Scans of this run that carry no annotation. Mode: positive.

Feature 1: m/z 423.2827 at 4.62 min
127.1076 12
215.1549 13
240.2316 100
241.2338 37
297.1537 13
371.1402 13
421.2469 18
421.2917 17
421.6724 13
423.2871 77

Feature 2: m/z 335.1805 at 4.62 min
97.0984 17
107.0839 17
137.0580 16
146.0406 16
207.0757 17
207.1616 19
217.1124 27
240.1476 18
252.0958 16
335.1792 100

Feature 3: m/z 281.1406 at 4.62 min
81.0703 52
95.0481 52
107.0530 53
129.0559 52
155.1436 92
205.0586 58
213.0912 60
225.0857 56
239.1516 53
259.1182 100

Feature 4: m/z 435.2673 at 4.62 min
123.0367 9
171.0997 11
192.0727 10
201.0203 8
201.1106 8
395.1740 9
406.1730 9
407.7911 9
433.2544 20
435.2710 100

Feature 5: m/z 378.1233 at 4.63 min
147.1153 52
213.0930 46
229.1111 63
272.0656 50
323.1876 49
337.0996 58
346.1067 46
355.1091 100
356.1532 54
376.2571 72

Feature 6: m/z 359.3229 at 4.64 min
77.9401 8
202.0820 8
211.0984 12
240.2320 100
241.2312 16
337.1001 9
340.2029 10
343.1365 9
355.1158 11
359.3232 38

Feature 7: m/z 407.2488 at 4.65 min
111.0454 30
139.0536 54
193.2330 33
223.0945 30
240.2341 33
243.1270 31
278.1326 35
405.1752 36
405.2199 41
407.2519 100

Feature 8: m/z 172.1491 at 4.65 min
101.0784 10
114.0859 9
128.1052 13
129.1125 8
132.0072 9
142.1225 15
150.0143 11
168.1356 9
170.1493 13
172.1490 100

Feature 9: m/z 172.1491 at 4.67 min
100.0753 7
116.0888 6
122.0199 6
128.1045 10
129.0990 6
132.0037 9
142.1205 12
150.0083 7
166.0338 6
172.1498 100

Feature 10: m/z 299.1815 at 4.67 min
111.0811 28
127.0808 25
154.0980 23
163.1231 24
171.1336 24
195.0828 25
227.0598 25
239.1280 24
250.1250 24
299.1797 100

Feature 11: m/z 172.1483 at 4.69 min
128.1060 26
132.0025 22
134.9322 9
138.0268 11
142.1211 23
148.0173 9
149.9388 9
156.1407 16
163.0799 10
172.1490 100

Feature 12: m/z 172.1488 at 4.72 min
88.0161 28
111.1107 27
113.9163 38
114.0927 29
128.1075 63
132.0035 48
150.0135 81
165.0636 48
169.0922 38
172.1493 100

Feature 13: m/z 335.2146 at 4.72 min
93.0719 86
164.0756 100
212.1766 77
228.0300 79
235.0802 81
291.1458 74
307.1071 75
313.1037 71
313.6709 88
333.1789 73

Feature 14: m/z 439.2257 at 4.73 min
121.0955 19
125.1210 21
173.1288 19
211.0934 33
267.1173 20
324.1124 18
390.7094 18
437.1874 17
437.2298 40
439.2291 100

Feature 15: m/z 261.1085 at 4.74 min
153.0871 57
181.1049 72
183.8714 100
191.9961 52
194.0672 55
199.0955 93
207.0678 67
221.0723 55
222.1834 63
248.1182 71

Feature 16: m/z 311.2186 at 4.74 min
99.0460 93
125.0957 100
147.0820 95
193.0925 88
219.1030 100
259.0389 85
274.1414 91
276.1586 99
277.1758 86
300.1815 96

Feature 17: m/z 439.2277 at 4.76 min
111.1169 21
159.0917 21
171.1012 22
270.9870 21
367.1414 22
400.0842 25
401.2435 29
431.1092 21
437.2565 23
439.2274 100

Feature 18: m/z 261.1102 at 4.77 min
137.0910 39
153.0427 38
159.0590 35
177.0009 44
233.0385 44
241.0557 32
241.1300 35
242.1169 47
257.0598 39
261.1136 100

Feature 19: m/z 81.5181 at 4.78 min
79.0156 100
79.5136 22
79.7570 6

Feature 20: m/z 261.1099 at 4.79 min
102.0956 37
121.1041 39
156.1084 38
161.1290 41
220.1056 39
223.0444 43
233.0362 100
251.1430 37
252.0554 50
257.0629 49

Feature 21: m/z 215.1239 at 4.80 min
104.0474 23
105.0527 100
106.0669 22
119.0496 27
151.0815 25
192.0757 24
195.0412 24
197.1538 24
202.1254 27
204.0911 30

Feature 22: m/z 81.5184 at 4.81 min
79.0173 100

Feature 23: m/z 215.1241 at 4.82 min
85.0975 15
101.0505 18
105.0536 100
125.0940 21
156.9623 14
161.0101 15
167.9241 17
173.0538 18
175.0888 19
197.1482 15

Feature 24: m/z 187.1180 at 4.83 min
118.9671 43
122.0630 41
135.0756 46
145.9543 41
147.9350 44
154.9937 40
163.0037 39
163.9631 46
165.0045 49
187.1175 100

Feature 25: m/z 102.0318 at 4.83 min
79.0153 100
84.9562 13
88.0230 70
88.1109 6
88.9818 11
91.0225 25
95.0463 9
97.0279 25
100.0368 22

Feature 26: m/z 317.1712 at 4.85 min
175.0941 20
183.1390 24
201.0686 23
213.0962 24
219.0172 22
241.2471 21
263.2162 21
284.1360 32
299.1642 100
317.1728 49

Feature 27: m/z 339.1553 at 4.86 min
182.0566 6
235.0859 6
256.0999 8
260.1159 7
269.1452 7
320.0792 7
329.1150 7
337.1050 9
337.2283 9
339.1566 100

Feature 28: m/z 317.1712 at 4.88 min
82.0248 58
105.0344 50
158.9961 51
202.1028 55
207.1189 71
231.0872 57
274.0223 54
284.1317 49
299.1638 100
310.2010 56

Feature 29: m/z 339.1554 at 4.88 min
185.1010 21
193.1253 32
194.1334 20
239.1373 19
245.1423 30
337.1112 22
337.1736 30
337.1970 26
337.2305 25
339.1547 100

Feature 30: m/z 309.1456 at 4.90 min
93.0659 14
155.0854 15
185.1048 18
235.0697 20
237.0398 14
249.0968 14
249.1188 14
298.1593 16
307.1811 18
309.1469 100

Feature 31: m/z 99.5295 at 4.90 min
74.9455 100
82.0104 88
88.0175 98

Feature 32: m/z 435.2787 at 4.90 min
139.0502 36
322.9984 15
376.0569 15
403.1004 44
417.2770 16
418.1202 18
419.2733 14
433.1494 63
433.2614 49
435.2811 100

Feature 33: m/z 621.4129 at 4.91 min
227.1288 7
262.2134 15
323.2653 28
324.2716 12
347.1919 5
379.2205 5
413.2244 5
431.2271 9
619.3127 5
621.4160 100

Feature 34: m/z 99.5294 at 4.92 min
88.0175 95
97.0122 79
97.0279 100

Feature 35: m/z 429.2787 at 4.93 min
99.0359 12
279.1427 11
294.2331 13
304.1907 12
387.2281 17
403.0984 14
413.2570 15
427.2272 13
427.2508 11
429.2810 100

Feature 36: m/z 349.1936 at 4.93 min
85.0278 34
91.0348 27
127.0403 50
145.0484 37
146.0481 21
164.0625 32
212.1066 21
228.1198 21
333.1785 22
349.1905 100

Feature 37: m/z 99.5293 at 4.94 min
79.0174 91
91.0058 100
97.0240 100

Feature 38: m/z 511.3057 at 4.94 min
85.0255 58
109.0290 45
127.0351 58
145.0487 86
163.0599 100
189.1330 35
227.1079 38
325.1105 56
482.6999 37
509.2581 39

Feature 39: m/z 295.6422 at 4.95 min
97.1123 43
99.1172 39
110.9763 38
117.0709 44
135.1149 65
191.0373 45
211.0722 49
275.1331 68
279.2270 100
284.1312 59

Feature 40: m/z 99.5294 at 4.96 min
78.5264 17
81.5165 55
88.0204 55
90.5223 47
91.5021 44
99.5288 100

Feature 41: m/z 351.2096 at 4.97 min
127.0427 15
133.0995 12
164.0728 12
226.0206 12
236.1308 12
298.1364 13
314.6759 14
349.1720 13
349.2386 24
351.2134 100

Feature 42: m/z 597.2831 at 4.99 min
171.1115 23
181.0484 22
227.1560 26
288.3046 21
353.1308 26
411.2122 24
517.3701 23
595.2946 36
595.3533 21
597.2849 100

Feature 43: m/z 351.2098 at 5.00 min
85.0260 20
96.0873 12
109.0959 22
129.0675 12
183.1734 100
184.1750 14
252.1374 17
311.2256 13
349.1857 26
351.2140 58

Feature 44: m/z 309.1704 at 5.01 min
85.0998 9
95.0844 12
97.0998 10
109.1011 16
147.1227 10
165.1672 7
183.1727 100
184.1782 26
275.1999 10
292.1729 7

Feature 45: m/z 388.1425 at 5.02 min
148.9899 18
223.1570 13
239.1293 46
257.1380 54
275.1523 13
331.1520 11
347.1145 36
365.1293 100
366.1351 28
383.1419 30

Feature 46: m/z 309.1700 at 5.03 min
81.0692 13
85.1008 15
95.0843 10
97.1012 9
109.1003 19
123.1154 9
155.0977 9
183.1736 100
184.1795 8
293.2216 9

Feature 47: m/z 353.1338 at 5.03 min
109.0972 7
123.0743 5
125.0940 4
165.0555 4
183.1709 7
184.1779 17
185.1848 5
351.1048 5
351.2092 6
353.1369 100

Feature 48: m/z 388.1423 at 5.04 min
239.1290 49
257.1418 36
275.1512 32
276.1592 14
329.0049 16
347.1182 34
365.1295 100
366.1252 29
367.1206 13
383.1416 32

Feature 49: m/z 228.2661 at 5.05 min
109.0984 8
137.0907 5
151.1108 5
153.0817 5
165.1629 10
181.0026 6
209.1143 5
209.1576 7
210.1170 5
228.2681 100

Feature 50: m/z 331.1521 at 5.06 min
93.0710 4
123.1142 3
148.9871 100
149.9882 9
150.9842 11
181.1545 3
228.1259 4
311.0780 3
315.2339 3
331.1558 24

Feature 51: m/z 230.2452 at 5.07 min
91.0533 8
109.1036 8
133.1006 8
169.0894 8
171.1218 9
172.1648 9
176.1492 10
203.0916 8
206.0320 8
230.2454 100

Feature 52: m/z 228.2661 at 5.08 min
113.1337 3
114.0904 2
121.1018 2
123.1142 2
127.1094 2
153.0893 3
163.1105 2
193.1579 2
209.1559 2
228.2678 100

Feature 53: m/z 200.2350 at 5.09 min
114.0904 5
139.0764 12
153.1213 7
157.9964 10
169.0609 14
183.1378 10
200.2360 100

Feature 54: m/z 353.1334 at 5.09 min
95.0806 11
142.9413 18
183.1700 15
253.1718 10
311.1252 59
312.1271 23
312.1601 11
313.1171 10
351.1761 16
353.1381 100

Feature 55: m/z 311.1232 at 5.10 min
83.0863 6
95.0820 8
142.9368 9
183.1729 13
184.1765 13
193.1225 6
221.1932 6
291.1364 7
294.2361 6
311.1264 100

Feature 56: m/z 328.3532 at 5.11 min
83.0500 7
120.9554 7
148.9886 31
175.0045 7
181.1179 7
267.2645 9
288.1692 8
289.1464 8
326.3357 15
328.3574 100

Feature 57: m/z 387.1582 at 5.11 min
136.9212 83
154.9320 68
239.1250 46
305.1117 67
323.1174 100
341.1324 74
359.1448 68
364.1388 40
365.1332 48
385.1945 39

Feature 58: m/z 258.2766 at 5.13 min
91.0590 21
97.0613 19
160.1124 26
178.9736 18
181.1207 22
192.8600 26
198.1164 25
199.0419 18
216.1374 18
258.2790 100

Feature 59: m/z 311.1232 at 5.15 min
100.9985 5
142.9372 13
183.1718 7
217.1227 5
253.1719 5
276.2012 5
277.1281 5
293.2016 5
294.2180 5
311.1258 100

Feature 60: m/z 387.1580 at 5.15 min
136.9202 45
154.9282 30
172.9426 20
261.1763 20
306.1031 20
323.1214 25
341.1312 100
359.1472 24
364.1461 19
365.1320 18

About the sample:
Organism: Homo sapiens
MS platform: maXis
Study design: Molecular traces left on hands and phones were sampled from volunteers, repeated 4 months after a first collection. The study asks how stable personal skin and lifestyle chemistry is on hands and phones over time.
This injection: method: maXis Impact, ESI positive; time: 4 months after first collection (Time2); extract: ethanol-water (1:1); material: hand skin swab
Project: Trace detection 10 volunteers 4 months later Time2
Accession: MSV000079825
